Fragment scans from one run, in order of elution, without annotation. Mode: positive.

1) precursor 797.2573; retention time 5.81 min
281.0795=1000, 539.1680=417, 299.0885=296, 536.1613=246, 536.6635=180, 282.0834=168, 416.1216=126, 540.1718=124,
537.1635=59, 305.0865=52, 425.1259=40, 300.0921=38, 259.0978=36, 322.1068=28

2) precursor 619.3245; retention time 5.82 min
361.2359=1000, 362.2394=226, 281.0792=125, 259.1670=61, 203.0712=51, 506.1513=49, 245.0823=39, 299.0866=31,
259.0966=22, 506.6520=22, 363.2459=22, 401.1202=20

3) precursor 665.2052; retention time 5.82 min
416.1213=1000, 419.6501=837, 536.1577=837, 196.1131=717, 351.0752=697, 536.6621=645, 549.1994=557, 436.1364=544,
259.0945=482, 203.0708=449, 369.1314=427, 305.0887=414, 417.1297=394, 425.1241=391

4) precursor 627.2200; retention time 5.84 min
369.1314=1000, 370.1366=227, 285.0740=112, 267.0625=98, 203.0705=37, 371.1364=32, 268.0687=26

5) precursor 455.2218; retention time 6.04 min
187.1116=1000, 455.2167=139, 155.0862=138, 188.1159=122, 172.0881=92, 175.0403=89, 189.0561=76, 213.1304=60,
229.0870=50, 129.0726=47, 267.1019=45, 241.0916=41, 361.1501=37, 269.1156=33

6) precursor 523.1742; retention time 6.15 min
265.0839=1000, 281.0794=179, 266.0872=153, 259.0977=96, 260.1017=73, 296.0809=69, 261.1027=62, 401.1176=60,
287.0778=52, 416.1222=51, 299.0904=50, 521.1538=46, 262.1040=46, 521.6557=38

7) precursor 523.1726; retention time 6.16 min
265.0840=1000, 281.0779=175, 266.0865=124, 299.0874=61, 416.1221=36, 296.0812=34, 282.0824=30, 259.0968=26,
401.1135=26, 287.0759=24, 521.1564=20

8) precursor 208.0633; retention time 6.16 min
185.0484=1000, 208.0617=623, 176.0411=614, 194.0540=516, 167.0372=322, 199.0578=242, 84.9592=174, 158.0306=165,
176.2182=130, 162.0483=94, 135.0231=91, 156.0300=91, 143.9960=83, 155.0201=80

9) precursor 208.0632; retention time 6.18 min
185.0467=1000, 176.0416=944, 167.0299=225, 172.0900=207, 208.0626=193, 194.0540=154, 184.9688=151, 84.9620=147,
153.0676=140, 147.0737=137, 174.0314=130, 196.9726=116, 133.1021=112, 147.0198=105

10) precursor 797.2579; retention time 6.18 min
281.0796=1000, 539.1680=386, 299.0888=282, 282.0820=156, 540.1741=112, 300.0947=47, 322.1080=28, 283.0864=23,
536.1650=21

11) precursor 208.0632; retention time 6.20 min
185.0486=1000, 176.0414=582, 208.0629=378, 194.0489=324, 143.9973=269, 186.9678=149, 199.2460=138, 162.0131=127,
192.0639=120, 167.2113=116, 148.0445=113, 198.0837=113, 164.0360=102, 125.9878=95

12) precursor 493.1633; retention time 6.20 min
265.0852=1000, 266.0870=148, 251.0684=113, 386.1126=94, 229.0855=81, 281.0831=77, 259.0967=70, 395.1156=65,
493.1563=57, 303.0550=54, 269.0795=51, 227.0336=43, 491.1514=39, 283.0919=36

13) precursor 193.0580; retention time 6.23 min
170.0421=1000, 161.0361=812, 179.0479=604, 193.0563=324, 152.0288=268, 133.0266=176, 153.0168=160, 160.0189=136,
168.9852=132, 134.0260=128, 133.0443=124, 170.1320=120, 169.0556=116, 170.2174=116

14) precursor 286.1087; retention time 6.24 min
286.1091=1000, 271.0855=268, 270.0764=111, 266.0720=63, 272.0892=59, 275.0786=58, 242.0850=53, 243.0860=33,
241.0714=30, 229.0878=29, 227.0611=26, 228.0645=26, 273.0700=24, 178.0481=22

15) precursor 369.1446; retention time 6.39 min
120.0440=1000, 204.1026=650, 369.1443=112, 205.1064=71, 121.0479=65, 232.0930=57, 303.0535=38, 282.0846=37,
166.0523=35, 367.1426=35, 249.1510=30, 187.0737=27, 265.0890=27, 327.0592=26

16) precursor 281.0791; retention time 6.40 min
281.0816=1000, 259.0761=222, 258.0759=102, 259.1380=87, 277.0773=83, 210.0682=79, 202.0618=69, 269.0897=67,
191.0508=63, 233.0629=61, 248.0002=59, 179.1105=57, 186.0965=57, 278.1001=55

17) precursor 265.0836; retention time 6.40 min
265.0807=1000, 189.0554=110, 228.0879=104, 187.0779=98, 244.9587=92, 159.0327=83, 198.0646=80, 232.0149=80,
215.0395=73, 218.9396=73, 131.0383=70, 263.1951=70, 176.0865=64, 237.0592=61

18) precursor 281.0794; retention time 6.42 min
281.0806=1000, 273.0751=230, 263.2436=190, 258.0890=169, 205.0970=153, 248.1273=149, 121.0692=133, 260.0919=133,
160.0471=129, 107.0873=125, 193.0302=125, 205.1843=125, 168.0388=121, 268.0814=121

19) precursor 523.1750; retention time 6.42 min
281.0793=1000, 265.0838=596, 299.0876=268, 523.1694=255, 267.1035=145, 266.0905=76, 282.0760=71, 203.0704=54,
233.0862=53, 259.1008=49, 300.0928=42, 283.0910=40, 282.1487=39, 355.1360=33

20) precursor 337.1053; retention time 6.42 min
337.1076=1000, 219.1734=121, 159.0778=59, 161.1313=52, 333.0524=50, 283.0895=46, 296.0840=44, 246.0834=42,
220.9328=40, 296.9169=40, 317.9337=40, 133.1065=37, 269.0776=37, 308.0759=37

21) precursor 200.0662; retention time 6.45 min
194.0506=1000, 194.9916=980, 186.0549=939, 162.0252=898, 157.0282=857, 176.0426=857, 171.0307=816, 168.0472=796,
158.0355=755, 176.9865=755, 197.0534=755, 171.0784=673, 125.9882=653, 177.0484=633

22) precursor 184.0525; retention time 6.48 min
182.0533=1000, 152.0306=915, 170.0422=881, 179.0446=848, 161.0422=687, 178.0573=398, 159.9610=356, 131.9722=322,
168.0592=322, 97.9650=313, 163.9655=297, 175.0874=297, 156.0600=288, 155.0949=271

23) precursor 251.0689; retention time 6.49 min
251.0694=1000, 218.0699=111, 203.0496=87, 97.9861=84, 234.9413=84, 166.0816=73, 241.0995=73, 186.9330=68,
195.0562=68, 233.1496=68, 177.0407=62, 220.1228=57, 231.1297=54, 107.0531=52

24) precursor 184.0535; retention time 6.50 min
170.0401=1000, 161.0360=701, 182.0512=247, 179.0514=216, 133.0435=194, 141.9593=185, 159.9691=182, 152.0353=154,
178.0605=130, 97.9659=123, 180.0157=111, 129.0603=99, 141.0403=93, 101.9485=77

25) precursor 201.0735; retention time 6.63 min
178.0585=1000, 187.0646=363, 192.0744=91, 184.9476=69, 180.7803=64, 134.0562=59, 139.0562=59, 169.2066=57,
178.1286=57, 178.0064=49, 190.0676=47, 156.0566=46, 160.0225=46, 162.0419=42

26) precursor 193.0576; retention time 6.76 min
170.0407=1000, 178.0562=482, 135.0392=432, 161.0355=410, 128.0603=288, 152.0323=273, 133.0393=259, 172.0536=252,
168.0803=237, 155.0572=230, 147.0183=216, 156.0894=216, 143.0864=187, 183.0475=173

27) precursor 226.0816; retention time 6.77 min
175.0394=1000, 187.0402=604, 159.0459=385, 214.0634=339, 203.0682=240, 213.0555=229, 183.0824=219, 187.0765=193,
169.0703=180, 173.0608=180, 173.0932=174, 155.0844=169, 147.0469=161, 185.0568=141

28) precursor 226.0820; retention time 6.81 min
175.0386=1000, 187.0401=699, 159.0432=322, 213.0534=316, 147.0440=220, 214.0600=220, 187.0702=161, 184.9666=138,
190.0707=115, 131.0519=113, 171.0424=103, 200.0481=94, 201.0942=90, 155.0882=86

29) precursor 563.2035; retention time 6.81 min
335.1267=1000, 336.1285=309, 317.2089=236, 337.1077=227, 229.0844=109, 259.0938=105, 303.1916=95, 243.1773=94,
150.0553=83, 251.0697=79, 318.2170=78, 244.1851=58, 213.0566=56, 161.1365=52

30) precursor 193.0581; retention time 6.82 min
170.0409=1000, 161.0382=559, 193.0561=352, 187.0634=228, 178.0569=214, 155.0905=149, 182.2370=132, 153.0442=128,
175.1132=128, 190.0759=128, 191.0535=121, 179.0159=117, 179.0461=117, 152.0164=114

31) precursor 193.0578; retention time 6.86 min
161.0376=1000, 170.0414=698, 193.0551=496, 172.0296=297, 152.0349=246, 178.0593=241, 179.0453=216, 143.0268=155,
171.0211=155, 190.0386=155, 149.0128=151, 128.0639=147, 150.1058=142, 170.2058=138

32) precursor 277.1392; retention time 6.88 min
277.1382=1000, 266.0733=538, 264.0709=435, 275.0805=395, 255.0728=167, 156.0376=165, 273.0755=152, 257.9663=147,
275.2834=135, 210.9558=130, 258.0627=130, 175.0339=117, 219.0692=115, 263.9937=105

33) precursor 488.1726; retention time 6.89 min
488.1714=1000, 272.0553=939, 244.0616=569, 471.1804=518, 189.0544=354, 259.0979=193, 472.1824=170, 273.0592=165,
265.0844=79, 203.0719=74, 470.1627=59, 201.0502=57, 415.1146=54, 175.0412=53

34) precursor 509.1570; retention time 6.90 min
281.0787=1000, 251.0676=258, 299.0882=230, 265.0824=197, 282.0812=189, 269.0820=152, 252.0735=122, 267.1047=93,
184.0756=81, 405.1263=76, 229.0844=73, 261.1099=73, 491.1630=67, 467.1303=65

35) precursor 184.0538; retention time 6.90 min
170.0427=1000, 179.0475=212, 152.0300=135, 133.0390=115, 143.0246=102, 160.0540=97, 154.0326=93, 182.0495=75,
182.1037=73, 173.0426=71, 178.0403=71, 161.0339=64, 179.0688=62, 143.9949=57

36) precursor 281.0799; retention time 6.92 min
281.0812=1000, 81.0752=125, 121.0999=106, 270.9285=84, 253.1160=69, 277.0651=69, 235.0851=67, 201.1601=65,
249.9373=65, 175.0439=63, 161.0795=58, 270.0949=58, 146.0708=56, 151.1353=56

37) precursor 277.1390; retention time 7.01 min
277.1423=1000, 264.0764=371, 266.0789=270, 149.0137=265, 275.0792=256, 156.0387=182, 131.0021=167, 167.0209=132,
93.0690=112, 273.0734=107, 95.0878=101, 255.0640=101, 133.1031=89, 196.1148=82

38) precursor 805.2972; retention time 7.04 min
493.1626=1000, 494.1652=288, 265.0835=128, 495.1671=52, 251.0672=46

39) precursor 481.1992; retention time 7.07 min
481.1989=1000, 265.0844=205, 251.0684=103, 269.0779=60, 266.0846=55, 252.0685=32, 273.0781=20, 222.1030=18,
434.1140=17, 479.1508=16, 409.1448=15, 270.0539=14, 303.0533=14, 200.1092=14

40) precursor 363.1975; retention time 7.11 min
143.0134=1000, 264.0681=830, 243.1729=809, 363.1974=721, 337.0703=237, 261.1810=183, 233.0524=180, 361.2327=102,
163.1493=90, 234.0274=83, 244.1716=78, 175.0392=61, 218.0309=60, 232.0433=60

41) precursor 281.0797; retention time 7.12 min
281.0783=1000, 258.0870=141, 229.0869=131, 190.0732=119, 260.0524=106, 258.7833=103, 129.0933=100, 251.1279=97,
259.0874=97, 267.0688=94, 183.0358=91, 236.0277=88, 241.1720=88, 115.1106=84

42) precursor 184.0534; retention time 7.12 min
170.0444=1000, 179.0482=385, 161.0372=335, 159.9660=191, 184.0509=188, 178.0613=162, 171.0462=144, 143.0252=115,
169.0588=109, 145.0427=106, 182.1529=106, 97.9722=97, 178.0419=97, 161.0872=94

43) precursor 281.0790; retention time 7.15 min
270.0905=1000, 247.9370=774, 241.0771=755, 167.0708=736, 243.1033=736, 242.9440=660, 163.1524=642, 258.0747=623,
267.0552=623, 226.0604=604, 81.0682=585, 117.0693=566, 240.8260=566, 161.1303=547

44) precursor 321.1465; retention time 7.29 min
321.1493=1000, 281.0850=662, 314.1866=442, 299.0883=428, 205.1206=372, 147.1205=351, 296.1913=247, 177.0394=208,
187.1099=208, 189.8972=195, 121.0716=190, 288.1461=186, 308.1115=186, 259.0974=182

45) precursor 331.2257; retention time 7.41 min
331.2224=1000, 243.1716=733, 111.0419=646, 81.0299=427, 149.0614=240, 81.0709=169, 261.1835=165, 195.0534=160,
123.1149=121, 315.1262=121, 169.0832=119, 203.1734=117, 121.1020=112, 159.0331=102

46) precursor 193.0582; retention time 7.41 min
170.0426=1000, 161.0377=364, 152.0317=254, 193.0585=250, 179.0485=228, 152.1978=136, 135.0444=132, 170.2027=121,
163.0265=110, 169.0504=110, 137.1012=103, 134.0207=99, 164.0383=99, 188.0772=99

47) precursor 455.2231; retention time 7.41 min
189.0543=1000, 309.1508=758, 159.0807=756, 229.0867=752, 213.1287=475, 203.0703=339, 455.2264=283, 128.0621=237,
215.0684=230, 131.0478=183, 159.0441=181, 107.0864=171, 283.1240=168, 173.0968=161

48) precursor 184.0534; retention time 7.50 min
170.0419=1000, 182.0527=937, 161.0383=598, 172.0370=423, 159.9684=413, 179.0439=344, 152.0310=281, 147.0396=185,
169.0523=169, 143.9971=164, 133.0413=159, 134.0148=159, 177.9777=159, 133.9793=153

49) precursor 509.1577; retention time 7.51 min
281.0793=1000, 251.0672=474, 509.1583=241, 299.0858=213, 282.0829=197, 392.1813=124, 265.0789=105, 507.1697=71,
300.0981=62, 229.0884=57, 267.1032=53, 455.9973=50, 321.1139=49, 507.2090=48

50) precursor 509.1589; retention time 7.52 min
281.0804=1000, 509.1595=337, 251.0657=246, 265.0844=233, 299.0882=154, 269.0826=149, 282.0876=145, 267.0630=115,
257.0723=105, 252.0677=103, 507.1756=97, 189.0511=94, 296.0917=87, 392.1128=87

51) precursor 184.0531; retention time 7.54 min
170.0425=1000, 179.0459=809, 161.0361=524, 152.0350=497, 160.9847=246, 152.0108=186, 184.0529=180, 166.9079=169,
178.0582=164, 86.0673=137, 176.9812=131, 182.0487=131, 84.9562=126, 154.0810=126

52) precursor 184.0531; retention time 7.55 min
161.0398=1000, 170.0408=802, 179.0490=571, 162.0456=207, 177.9792=203, 162.0090=180, 141.9633=152, 152.0307=152,
156.0247=147, 155.0806=143, 178.0535=143, 184.0555=138, 133.0410=134, 150.0271=134

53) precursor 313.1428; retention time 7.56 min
279.0775=1000, 226.1405=719, 145.1087=690, 105.0338=592, 268.0664=592, 81.0716=578, 149.0621=535, 309.2067=535,
251.0700=493, 257.0807=451, 265.0229=451, 285.0518=451, 199.1498=437, 252.1129=423

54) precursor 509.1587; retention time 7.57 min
281.0785=1000, 251.0676=361, 265.0837=216, 299.0909=203, 282.0881=186, 269.0768=174, 252.0681=144, 507.1804=143,
300.0944=95, 104.1105=78, 397.2839=74, 386.1078=71, 506.6543=70, 124.9999=69

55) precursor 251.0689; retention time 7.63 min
251.0711=1000, 95.0859=169, 106.0728=152, 137.0602=128, 204.0624=128, 208.9114=119, 220.0886=119, 121.1020=115,
172.9549=107, 219.1140=107, 247.1361=107, 197.1332=103, 217.9876=103, 228.9426=99

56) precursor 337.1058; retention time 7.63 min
337.1066=1000, 335.1263=185, 335.0412=156, 315.1918=153, 326.7204=151, 335.2599=110, 335.1528=108, 282.1717=99,
306.1840=99, 271.1470=91, 273.1323=91, 315.1370=91, 176.0442=89, 259.0764=89

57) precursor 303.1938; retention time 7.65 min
303.1938=1000, 203.1791=242, 281.0779=210, 260.0331=135, 135.1154=130, 290.0841=127, 174.1001=117, 201.1624=117,
301.1782=117, 257.0504=107, 260.0945=104, 272.8775=99, 299.0793=96, 194.0547=94

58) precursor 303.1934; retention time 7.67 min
303.1964=1000, 290.0834=471, 281.0803=178, 287.1869=173, 259.0984=170, 260.1313=133, 291.0966=133, 109.1041=130,
233.0548=117, 200.0733=112, 272.0839=112, 262.0762=109, 124.0801=106, 145.1045=101

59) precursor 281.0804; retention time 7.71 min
262.0782=1000, 271.0846=649, 161.1314=229, 251.0470=181, 189.0516=170, 225.0912=140, 263.0799=133, 272.0727=133,
244.0634=129, 271.1335=129, 168.0514=125, 231.0642=122, 261.9189=118, 279.1524=118

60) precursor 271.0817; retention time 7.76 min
271.0811=1000, 262.0786=92, 177.0537=81, 182.0716=59, 210.0680=41, 189.0566=40, 197.0944=38, 159.0435=34,
265.0705=32, 263.0700=29, 239.0431=27, 243.1005=27, 186.0561=24, 211.0728=23

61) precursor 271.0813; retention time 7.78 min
271.0807=1000, 262.0770=278, 177.0530=53, 211.0762=47, 264.0741=42, 225.0954=34, 183.0780=33, 189.0483=33,
212.0781=31, 256.0642=29, 167.0877=26, 209.0595=26, 265.0647=24, 174.0025=22

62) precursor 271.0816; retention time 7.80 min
271.0813=1000, 262.0773=208, 210.0685=87, 209.0595=72, 183.0803=68, 155.0870=57, 168.0442=43, 211.0772=39,
251.0181=34, 189.0586=32, 261.0693=30, 262.2575=30, 204.0955=29, 229.1038=29

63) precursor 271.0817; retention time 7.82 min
271.0807=1000, 262.0797=191, 168.0427=98, 227.0659=91, 210.0678=80, 263.3042=54, 159.1836=52, 161.0316=52,
177.0569=52, 263.0615=52, 224.1462=51, 107.0842=49, 183.0775=49, 228.0944=49

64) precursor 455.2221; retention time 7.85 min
159.0818=1000, 189.0535=686, 203.0719=375, 229.0866=302, 129.0681=223, 333.1138=192, 347.1313=192, 160.0844=172,
455.2257=164, 173.0957=154, 309.1469=153, 399.1629=130, 147.0811=120, 157.0752=115

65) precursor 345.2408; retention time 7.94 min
345.2420=1000, 243.1729=995, 125.0571=775, 81.0306=572, 143.0674=128, 183.1003=108, 244.1754=102, 261.1835=97,
203.1777=75, 135.1136=43, 147.1170=41, 95.0847=40, 163.1501=37, 107.0868=35

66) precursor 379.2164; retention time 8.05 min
379.2186=1000, 195.0567=167, 203.1750=164, 159.1194=126, 377.2644=126, 229.0985=119, 323.0770=116, 336.1418=116,
173.1304=113, 275.0293=109, 157.0683=106, 265.2110=102, 236.0960=96, 205.9989=92

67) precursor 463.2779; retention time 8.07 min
337.2744=1000, 379.2151=399, 338.2769=247, 195.0550=212, 183.0418=173, 380.2163=123, 159.0329=93, 361.2046=85,
279.1109=76, 123.1146=75, 177.0433=74, 337.2173=65, 155.0126=62, 235.0835=62

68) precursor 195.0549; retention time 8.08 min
179.0467=1000, 170.0430=809, 182.0510=690, 161.0369=627, 193.0573=530, 135.0470=226, 195.0520=195, 155.0816=150,
181.0022=136, 95.0149=132, 162.0377=125, 161.1836=115, 183.0421=115, 164.0763=105

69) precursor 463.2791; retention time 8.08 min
337.2748=1000, 379.2139=174, 338.2779=170, 177.0434=140, 195.0547=132, 183.0430=93, 159.0322=68, 163.1503=67,
279.1136=56, 201.0524=46, 337.2184=43, 95.0872=42, 203.1811=40, 147.1190=38

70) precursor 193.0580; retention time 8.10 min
170.0413=1000, 161.0408=760, 182.0495=275, 116.9694=157, 178.1046=148, 137.0553=144, 179.0345=140, 161.0020=118,
125.0043=114, 190.0605=109, 114.9586=105, 129.0701=100, 141.0235=92, 117.0690=87

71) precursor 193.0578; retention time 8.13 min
170.0417=1000, 161.0376=667, 193.0577=500, 152.0322=295, 129.0035=197, 141.0766=124, 151.0394=124, 179.0317=107,
121.0983=98, 184.0876=98, 155.0844=73, 178.9890=73, 129.0681=64

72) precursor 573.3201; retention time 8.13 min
345.2398=1000, 243.1722=327, 81.0304=232, 125.0562=219, 346.2441=136, 163.1473=112, 203.1781=96, 313.1482=72,
405.1254=68, 379.2227=61, 347.2440=53, 221.1887=49, 244.1770=48, 251.0745=46

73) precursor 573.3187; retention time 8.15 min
345.2415=1000, 243.1731=222, 346.2443=175, 125.0579=137, 163.1491=116, 81.0316=84, 203.1796=68, 405.1280=55,
379.2175=45, 387.1115=38, 135.1189=30, 121.1044=30, 363.2713=30, 133.0998=27

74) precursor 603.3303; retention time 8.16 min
345.2402=1000, 346.2456=239, 243.1742=199, 81.0315=118, 125.0567=72, 281.0807=61, 600.2147=51, 244.1775=43,
183.0990=38, 491.1598=32, 82.0358=30, 349.1499=30, 280.1273=29, 463.7050=29

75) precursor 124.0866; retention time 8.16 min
124.0863=1000, 107.0617=64

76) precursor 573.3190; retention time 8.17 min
345.2403=1000, 346.2449=199, 243.1696=189, 81.0304=84, 379.2178=83, 405.1242=77, 203.1780=75, 125.0582=74,
244.1741=69, 571.3977=64, 163.1471=60, 349.1420=60, 339.0319=55, 380.2268=47

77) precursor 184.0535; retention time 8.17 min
161.0379=1000, 170.0415=845, 179.0444=255, 166.0384=215, 182.0572=195, 169.0374=183, 133.0449=151, 141.9666=139,
165.0679=127, 149.0145=124, 171.2157=120, 147.0419=108, 141.0678=100, 155.0108=100

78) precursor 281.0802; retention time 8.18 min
281.0794=1000, 279.1480=289, 270.0901=243, 258.0792=211, 277.0812=211, 268.0614=197, 248.0829=184, 89.0522=178,
124.1203=178, 153.0903=171, 161.0286=171, 244.9011=171, 247.2442=171, 220.9332=165

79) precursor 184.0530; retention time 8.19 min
179.0460=1000, 170.0410=787, 161.0379=649, 159.9663=228, 169.0650=175, 134.0232=166, 117.9799=156, 162.2043=156,
152.0337=152, 182.0590=152, 84.9575=137, 97.9664=133, 171.0257=133, 172.0289=118

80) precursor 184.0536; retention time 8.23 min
170.0409=1000, 161.0352=646, 179.0478=559, 178.9985=170, 182.0554=157, 162.0395=122, 167.0104=118, 173.0407=118,
175.8641=109, 178.0562=105, 84.9600=96, 161.0724=96, 139.0885=87, 160.9565=79

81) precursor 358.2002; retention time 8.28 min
358.2014=1000, 336.1258=127, 306.1032=122, 231.1209=117, 291.1690=114, 324.1227=109, 321.0660=106, 278.0688=103,
188.1056=98, 74.9299=96, 238.0627=90, 282.1736=85, 274.1567=82, 327.0807=82

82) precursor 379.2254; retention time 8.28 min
121.0293=1000, 311.1624=435, 379.2282=104, 312.1662=95, 321.0597=66, 358.6712=66, 189.0957=65, 85.0699=61,
157.1020=61, 199.1501=61, 313.1428=60, 220.1091=55, 250.8640=55, 279.3064=53

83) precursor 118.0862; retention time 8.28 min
118.0880=1000, 115.0385=104

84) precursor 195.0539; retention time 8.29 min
170.0428=1000, 161.0350=803, 193.0583=677, 182.0503=616, 184.0522=313, 191.0559=245, 179.0452=221, 185.0402=136,
185.0571=133, 129.0650=116, 177.0439=116, 133.0398=95, 155.0887=88, 163.8722=88

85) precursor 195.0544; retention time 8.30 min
161.0359=1000, 170.0409=751, 193.0568=671, 179.0503=263, 135.0467=217, 182.0471=206, 152.0319=202, 155.0855=144,
174.9762=144, 133.0420=137, 134.0338=137, 170.1628=116, 134.0725=105, 170.0147=105

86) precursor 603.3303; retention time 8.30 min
345.2410=1000, 243.1723=280, 281.0793=220, 346.2482=219, 365.1411=133, 125.0570=125, 349.1454=116, 299.0885=91,
189.0577=75, 367.1488=64, 159.0399=63, 215.0714=59, 261.1860=41, 282.0683=41

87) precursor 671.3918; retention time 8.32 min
345.2408=1000, 349.1423=294, 346.2449=283, 243.1726=210, 367.1522=89, 327.1581=60, 125.0568=59, 347.2488=56,
81.0310=51, 244.1783=45, 350.1477=36

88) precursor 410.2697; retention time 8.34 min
410.2699=1000, 180.0662=665, 164.0705=201, 121.0287=144, 248.1303=85, 405.1246=82, 181.0695=72, 177.0402=35,
232.1345=34, 93.0705=34, 161.1343=31, 342.2086=28, 86.0231=28, 195.0581=27

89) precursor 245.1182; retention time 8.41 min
245.1195=1000, 189.0567=193, 190.0585=102, 187.0399=87, 159.0454=43, 229.0846=41, 215.0768=38, 131.0473=35,
223.0926=29, 189.0137=26, 212.1426=26, 143.0450=24, 185.0565=24, 189.1685=23

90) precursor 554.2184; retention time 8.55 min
554.2167=1000, 338.1010=305, 310.1086=223, 311.1139=58, 339.1027=56, 280.0599=52, 267.0538=35, 308.0583=32,
242.0495=30, 281.0640=23, 283.0478=23, 292.0941=21, 312.1070=18, 537.2048=18

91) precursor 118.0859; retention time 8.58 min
118.0859=1000, 118.1237=139, 118.0476=68, 117.0616=64

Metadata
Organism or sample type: Citrus sinensis
Acquired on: maXis 4G
Study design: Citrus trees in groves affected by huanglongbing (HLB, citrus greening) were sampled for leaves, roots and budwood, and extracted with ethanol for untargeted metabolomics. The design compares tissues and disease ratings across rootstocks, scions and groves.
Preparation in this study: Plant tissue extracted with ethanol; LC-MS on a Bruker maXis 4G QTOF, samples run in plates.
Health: Survivor
Hlb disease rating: 2
Strain: Parson Brown
Material: Roots
Genotype: rootstock: Sour Orange
Project: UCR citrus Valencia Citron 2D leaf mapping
